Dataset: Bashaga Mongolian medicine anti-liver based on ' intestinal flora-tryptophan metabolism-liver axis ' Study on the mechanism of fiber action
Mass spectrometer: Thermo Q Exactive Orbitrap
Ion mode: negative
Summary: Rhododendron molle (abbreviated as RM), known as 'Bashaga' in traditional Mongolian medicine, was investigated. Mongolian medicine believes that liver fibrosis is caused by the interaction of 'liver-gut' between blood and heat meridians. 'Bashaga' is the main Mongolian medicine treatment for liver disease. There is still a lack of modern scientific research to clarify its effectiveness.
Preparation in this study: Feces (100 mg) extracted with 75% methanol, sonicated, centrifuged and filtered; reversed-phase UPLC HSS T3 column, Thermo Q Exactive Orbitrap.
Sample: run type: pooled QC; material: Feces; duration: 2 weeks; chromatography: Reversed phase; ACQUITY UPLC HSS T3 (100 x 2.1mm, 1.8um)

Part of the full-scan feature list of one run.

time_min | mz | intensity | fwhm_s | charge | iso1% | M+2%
7.62 | 420.0928 | 8.6e4 | 9 | - | - | -
7.62 | 541.0825 | 8.2e4 | 9 | - | - | -
7.62 | 529.3012 | 6.3e4 | 9 | - | - | -
7.62 | 494.1292 | 5.0e4 | 9 | - | - | -
7.62 | 425.2699 | 4.4e4 | 9 | - | - | -
7.62 | 191.9278 | 4.0e4 | 17 | - | - | -
7.62 | 499.3091 | 3.0e4 | 13 | - | - | -
7.62 | 224.8030 | 2.8e4 | 24 | - | - | -
7.66 | 180.9181 | 4.7e5 | 148 | - | - | -
7.66 | 543.3905 | 3.7e5 | 7 | 1 | 29 | -
7.66 | 231.9313 | 2.9e5 | 198 | - | - | -
7.66 | 483.3115 | 1.8e5 | 7 | - | - | -
7.66 | 546.2816 | 1.1e5 | 11 | - | - | -
7.66 | 581.3321 | 1.0e5 | 17 | - | - | -
7.66 | 536.3706 | 1.0e5 | 7 | - | - | -
7.66 | 159.8858 | 8.5e4 | 76 | - | - | -
7.66 | 420.8411 | 5.5e4 | 57 | - | - | -
7.66 | 340.8546 | 4.6e4 | 26 | - | - | -
7.66 | 225.9261 | 4.4e4 | 20 | - | - | -
7.66 | 259.8776 | 3.3e4 | 39 | - | - | -
7.66 | 232.9315 | 3.2e4 | 35 | - | - | -
7.66 | 478.3619 | 3.2e4 | 17 | - | - | -
7.66 | 246.8950 | 3.1e4 | 20 | - | - | -
7.66 | 316.8145 | 3.0e4 | 24 | - | - | -
7.66 | 185.9254 | 2.8e4 | 37 | - | - | -
7.66 | 565.3738 | 2.6e4 | 24 | - | - | -
7.70 | 601.2469 | 1.9e5 | 9 | 1 | 31 | 18
7.70 | 624.3515 | 1.7e5 | 9 | - | - | -
7.70 | 578.2187 | 1.6e5 | 11 | 1 | 27 | -
7.70 | 497.2889 | 1.5e5 | 39 | - | - | -
7.70 | 433.3323 | 1.3e5 | 11 | - | - | -
7.70 | 576.3328 | 1.3e5 | 9 | - | - | -
7.70 | 501.3221 | 1.2e5 | 9 | - | - | -
7.70 | 563.2717 | 6.4e4 | 13 | - | - | -
7.70 | 343.2487 | 5.9e4 | 13 | - | - | -
7.70 | 555.2413 | 3.9e4 | 11 | - | - | -
7.70 | 489.3224 | 3.8e4 | 17 | - | - | -
7.70 | 197.9097 | 3.4e4 | 13 | - | - | -
7.73 | 536.2085 | 2.9e5 | 7 | - | - | -
7.73 | 725.3958 | 2.4e5 | 9 | - | - | -
7.73 | 504.2710 | 2.3e5 | 7 | - | - | -
7.73 | 469.2951 | 2.3e5 | 17 | 1 | 27 | -
7.73 | 289.1809 | 1.5e5 | 7 | - | - | -
7.73 | 219.8450 | 7.9e4 | 43 | - | - | -
7.73 | 453.3224 | 6.3e4 | 35 | - | - | -
7.73 | 417.3010 | 6.2e4 | 13 | - | - | -
7.73 | 639.3959 | 5.4e4 | 9 | - | - | -
7.73 | 521.2931 | 4.8e4 | 15 | - | - | -
7.73 | 493.3536 | 4.6e4 | 26 | - | - | -
7.73 | 443.3165 | 3.5e4 | 22 | - | - | -
7.73 | 279.8485 | 2.7e4 | 17 | - | - | -
7.77 | 124.8900 | 3.1e5 | 22 | - | - | -
7.77 | 683.3852 | 1.7e5 | 9 | 1 | 52 | -
7.77 | 123.9008 | 9.2e4 | 46 | - | - | -
7.77 | 540.3036 | 6.6e4 | 13 | - | - | -
7.77 | 182.8958 | 5.3e4 | 39 | - | - | -
7.77 | 513.2873 | 4.3e4 | 20 | - | - | -
7.77 | 447.3479 | 4.0e4 | 22 | - | - | -
7.77 | 251.8457 | 4.0e4 | 24 | - | - | -
7.77 | 163.8965 | 3.9e4 | 17 | - | - | -
7.77 | 126.8798 | 3.0e4 | 48 | - | - | -
7.77 | 396.7886 | 3.0e4 | 15 | - | - | -
7.77 | 177.0913 | 2.8e4 | 28 | - | - | -
7.81 | 207.9180 | 4.3e5 | 198 | - | - | -
7.81 | 180.8988 | 1.5e5 | 48 | - | - | -
7.81 | 495.3152 | 9.8e4 | 11 | - | - | -
7.81 | 258.9158 | 8.3e4 | 52 | - | - | -
7.81 | 604.1962 | 5.7e4 | 9 | - | - | -
7.81 | 598.2992 | 5.3e4 | 24 | - | - | -
7.81 | 511.2688 | 5.2e4 | 13 | - | - | -
7.81 | 484.7895 | 4.2e4 | 31 | - | - | -
7.81 | 275.9060 | 4.0e4 | 28 | - | - | -
7.81 | 277.1446 | 3.6e4 | 9 | - | - | -
7.81 | 304.8694 | 3.0e4 | 30 | - | - | -
7.81 | 310.8644 | 2.4e4 | 24 | - | - | -
7.84 | 583.3365 | 4.4e5 | 11 | 1 | 28 | -
7.84 | 128.0090 | 3.7e5 | 143 | - | - | -
7.84 | 634.3332 | 1.9e5 | 11 | - | - | -
7.84 | 243.1963 | 1.7e5 | 9 | - | - | -
7.84 | 556.3173 | 1.6e5 | 9 | - | - | -
7.84 | 271.2280 | 1.4e5 | 9 | - | - | -
7.84 | 506.3251 | 1.4e5 | 11 | - | - | -
7.84 | 638.2762 | 1.3e5 | 9 | - | - | -
7.84 | 503.3377 | 1.3e5 | 9 | - | - | -
7.84 | 712.2762 | 9.6e4 | 9 | - | - | -
7.84 | 191.9315 | 6.9e4 | 63 | - | - | -
7.84 | 381.2645 | 3.9e4 | 13 | - | - | -
7.84 | 205.9227 | 3.4e4 | 39 | - | - | -
7.84 | 125.8978 | 3.1e4 | 33 | - | - | -
7.84 | 138.0186 | 2.5e4 | 22 | - | - | -
7.88 | 455.2419 | 2.5e5 | 11 | - | - | -
7.88 | 197.8891 | 2.3e5 | 124 | - | - | -
7.88 | 595.2889 | 1.5e5 | 11 | 1 | 35 | -
7.88 | 602.1791 | 1.1e5 | 9 | - | - | -
7.88 | 361.2385 | 8.3e4 | 11 | - | - | -
7.88 | 199.8862 | 7.9e4 | 46 | - | - | -
7.88 | 419.2805 | 7.2e4 | 17 | - | - | -
7.88 | 489.3586 | 6.7e4 | 20 | - | - | -
7.88 | 439.2159 | 5.7e4 | 9 | - | - | -
7.88 | 142.9280 | 3.9e4 | 17 | - | - | -
7.88 | 328.8271 | 3.3e4 | 28 | - | - | -
7.91 | 561.3277 | 4.0e5 | 9 | - | - | -
7.91 | 373.2384 | 3.0e5 | 7 | 1 | 26 | -
7.91 | 493.3018 | 2.6e5 | 11 | - | - | -
7.91 | 405.3011 | 2.5e5 | 15 | 1 | 23 | -
7.91 | 526.3517 | 1.9e5 | 9 | - | - | -
7.91 | 524.3353 | 1.8e5 | 9 | - | - | -
7.91 | 604.1756 | 1.1e5 | 9 | - | - | -
7.91 | 339.2541 | 1.0e5 | 7 | - | - | -
7.91 | 463.3434 | 9.1e4 | 20 | - | - | -
7.91 | 393.1375 | 4.9e4 | 15 | - | - | -
7.91 | 465.3210 | 3.9e4 | 24 | - | - | -
7.91 | 247.8987 | 3.1e4 | 13 | - | - | -
7.91 | 249.8916 | 3.0e4 | 15 | - | - | -
7.91 | 208.9359 | 2.9e4 | 24 | - | - | -
7.91 | 656.7137 | 2.8e4 | 22 | - | - | -
7.91 | 446.1777 | 2.7e4 | 13 | - | - | -
7.95 | 106.0398 | 1.2e5 | 11 | - | - | -
7.95 | 399.2539 | 1.2e5 | 7 | - | - | -
7.95 | 557.2730 | 1.1e5 | 15 | - | - | -
7.95 | 247.1701 | 1.0e5 | 9 | - | - | -
7.95 | 454.0536 | 5.0e4 | 13 | - | - | -
7.95 | 170.8700 | 3.0e4 | 41 | - | - | -
7.95 | 188.9121 | 2.4e4 | 20 | - | - | -
7.99 | 471.3479 | 2.6e5 | 11 | - | - | -
7.99 | 655.4782 | 4.7e4 | 26 | - | - | -
7.99 | 451.3065 | 4.2e4 | 44 | - | - | -
7.99 | 348.8591 | 3.1e4 | 24 | - | - | -
8.02 | 375.2540 | 4.0e5 | 9 | 1 | 25 | -
8.02 | 566.2185 | 2.3e5 | 9 | - | - | -
8.02 | 534.2808 | 1.6e5 | 9 | - | - | -
8.02 | 265.2173 | 1.4e5 | 15 | - | - | -
8.02 | 457.2959 | 5.6e4 | 20 | - | - | -
8.02 | 426.1024 | 5.2e4 | 11 | - | - | -
8.02 | 189.9308 | 4.2e4 | 17 | - | - | -
8.02 | 347.2260 | 4.0e4 | 20 | - | - | -
8.02 | 420.1128 | 3.6e4 | 17 | - | - | -
8.06 | 422.1085 | 5.1e5 | 15 | 1 | 21 | 60
8.06 | 380.1660 | 2.1e5 | 11 | 1 | 25 | -
8.06 | 297.2610 | 1.9e5 | 9 | - | - | -
8.06 | 297.2579 | 9.5e4 | 9 | - | - | -
8.06 | 536.1321 | 9.1e4 | 11 | - | - | -
8.06 | 462.0793 | 8.6e4 | 20 | - | - | -
8.06 | 504.3095 | 6.9e4 | 13 | - | - | -
8.06 | 538.1291 | 6.3e4 | 15 | - | - | -
8.06 | 413.1630 | 6.0e4 | 6 | - | - | -
8.06 | 179.8410 | 5.1e4 | 17 | - | - | -
8.06 | 177.8439 | 5.0e4 | 28 | - | - | -
8.10 | 543.0986 | 5.1e5 | 9 | 1 | 32 | 10
8.10 | 293.2124 | 4.0e5 | 11 | 1 | 17 | -
8.10 | 458.0853 | 3.5e5 | 13 | 1 | 16 | 77
8.10 | 442.1658 | 2.9e5 | 9 | 1 | 22 | -
8.10 | 560.0885 | 2.6e5 | 9 | 1 | 20 | -
8.10 | 465.1559 | 1.9e5 | 11 | 1 | 22 | -
8.10 | 416.1430 | 1.8e5 | 11 | 1 | 24 | 23
8.10 | 449.1272 | 1.5e5 | 13 | 1 | 29 | 38
8.10 | 255.1964 | 1.5e5 | 9 | - | - | -
8.10 | 432.1371 | 1.4e5 | 13 | - | - | -
8.10 | 497.0938 | 1.4e5 | 13 | - | - | -
8.10 | 395.1730 | 1.4e5 | 11 | - | - | -
8.10 | 577.0789 | 1.4e5 | 9 | - | - | -
8.10 | 414.1582 | 1.4e5 | 11 | - | - | -
8.10 | 473.3271 | 1.3e5 | 13 | 1 | 41 | -
8.10 | 440.1501 | 1.3e5 | 11 | - | - | -
8.10 | 482.1460 | 1.3e5 | 9 | - | - | -
8.10 | 438.1713 | 1.2e5 | 11 | - | - | -
8.10 | 433.2186 | 1.1e5 | 11 | - | - | -
8.10 | 459.1563 | 1.1e5 | 11 | - | - | -
8.10 | 562.2241 | 1.1e5 | 11 | - | - | -
8.10 | 464.3152 | 1.0e5 | 11 | - | - | -
8.10 | 485.3273 | 9.3e4 | 11 | - | - | -
8.10 | 445.1743 | 8.7e4 | 11 | - | - | -
8.10 | 479.1546 | 8.1e4 | 17 | - | - | -
8.10 | 439.1424 | 7.5e4 | 15 | - | - | -
8.10 | 387.1395 | 7.4e4 | 9 | - | - | -
8.10 | 550.0595 | 6.7e4 | 15 | - | - | -
8.10 | 150.8885 | 6.1e4 | 24 | - | - | -
8.10 | 541.1032 | 6.0e4 | 11 | - | - | -
8.10 | 533.0697 | 4.5e4 | 9 | - | - | -
8.10 | 611.0856 | 4.4e4 | 15 | - | - | -
8.13 | 434.1345 | 6.4e4 | 15 | - | - | -
8.13 | 475.3430 | 6.2e4 | 50 | - | - | -
8.13 | 465.7865 | 5.4e4 | 44 | - | - | -
8.13 | 343.2291 | 5.3e4 | 22 | - | - | -
8.13 | 476.1465 | 3.6e4 | 9 | - | - | -
8.13 | 401.1640 | 3.6e4 | 9 | - | - | -
8.13 | 447.1693 | 2.8e4 | 13 | - | - | -
8.13 | 117.0544 | 2.6e4 | 35 | - | - | -
8.17 | 455.2418 | 4.4e5 | 13 | 1 | 22 | -
8.17 | 281.1581 | 2.5e5 | 9 | - | - | -
8.17 | 601.4111 | 2.1e5 | 9 | - | - | -
8.17 | 568.3567 | 1.4e5 | 11 | - | - | -
8.17 | 439.2853 | 8.1e4 | 7 | - | - | -
8.17 | 513.2527 | 6.8e4 | 9 | - | - | -
8.17 | 461.3639 | 5.6e4 | 13 | - | - | -
8.17 | 433.2956 | 4.6e4 | 11 | - | - | -
8.17 | 489.3224 | 3.8e4 | 17 | - | - | -
8.17 | 139.8717 | 3.6e4 | 13 | - | - | -
8.17 | 345.2435 | 3.4e4 | 17 | - | - | -
8.17 | 120.8971 | 3.4e4 | 17 | - | - | -
